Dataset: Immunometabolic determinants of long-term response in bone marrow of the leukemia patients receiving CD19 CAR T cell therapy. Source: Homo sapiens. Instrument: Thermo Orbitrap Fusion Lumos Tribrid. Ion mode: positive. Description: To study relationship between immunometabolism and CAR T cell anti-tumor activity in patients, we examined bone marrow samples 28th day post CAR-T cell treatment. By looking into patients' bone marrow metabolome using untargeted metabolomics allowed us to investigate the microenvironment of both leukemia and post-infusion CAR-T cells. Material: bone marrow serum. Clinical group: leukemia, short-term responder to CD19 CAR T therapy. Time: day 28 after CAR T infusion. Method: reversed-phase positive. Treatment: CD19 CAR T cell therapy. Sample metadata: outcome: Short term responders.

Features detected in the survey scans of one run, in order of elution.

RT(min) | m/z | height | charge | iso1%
3.37 | 130.0079 | 1.1e6 | - | -
3.41 | 116.9661 | 6.4e6 | - | -
3.41 | 137.9869 | 2.9e6 | - | -
3.41 | 140.9820 | 2.3e6 | - | -
3.41 | 130.9664 | 8.1e5 | - | -
3.41 | 130.0079 | 1.2e6 | - | -
3.42 | 125.9862 | 1.6e6 | - | -
3.45 | 130.0079 | 1.2e6 | - | -
3.46 | 116.9663 | 5.9e6 | - | -
3.46 | 140.9820 | 2.1e6 | - | -
3.46 | 128.9507 | 1.1e6 | - | -
3.48 | 151.0965 | 1.0e6 | 1 | 7
3.49 | 173.0785 | 1.4e6 | 1 | 7
3.49 | 130.0079 | 1.1e6 | - | -
3.52 | 125.9862 | 1.6e6 | - | -
3.57 | 116.9662 | 6.5e6 | - | -
3.57 | 135.9453 | 8.0e5 | - | -
3.58 | 125.9862 | 1.5e6 | - | -
3.58 | 130.0079 | 1.2e6 | - | -
3.59 | 128.9507 | 1.1e6 | - | -
3.61 | 418.1936 | 1.7e6 | 1 | 18
3.62 | 126.1364 | 1.2e6 | - | -
3.65 | 209.0921 | 5.1e6 | 1 | 11
3.65 | 192.0656 | 1.9e6 | 1 | 12
3.65 | 130.0079 | 1.0e6 | - | -
3.65 | 412.0553 | 9.8e5 | 1 | 23
3.66 | 536.1873 | 1.3e6 | 1 | 21
3.66 | 709.1161 | 8.0e5 | 1 | 33
3.67 | 408.0406 | 4.3e6 | 1 | 19
3.67 | 388.1351 | 1.5e6 | 1 | 18
3.67 | 153.1274 | 9.2e5 | - | -
3.68 | 390.0299 | 5.2e6 | 1 | 19
3.68 | 110.0600 | 4.8e6 | 1 | 7
3.68 | 699.1145 | 2.3e6 | 1 | 38
3.68 | 381.0141 | 2.1e6 | - | -
3.68 | 693.1447 | 1.2e6 | 1 | 30
3.68 | 192.5338 | 9.9e5 | 2 | 23
3.68 | 366.0587 | 7.9e5 | 1 | 15
3.69 | 347.0761 | 2.0e6 | 2 | 30
3.69 | 382.0214 | 1.4e6 | 1 | 16
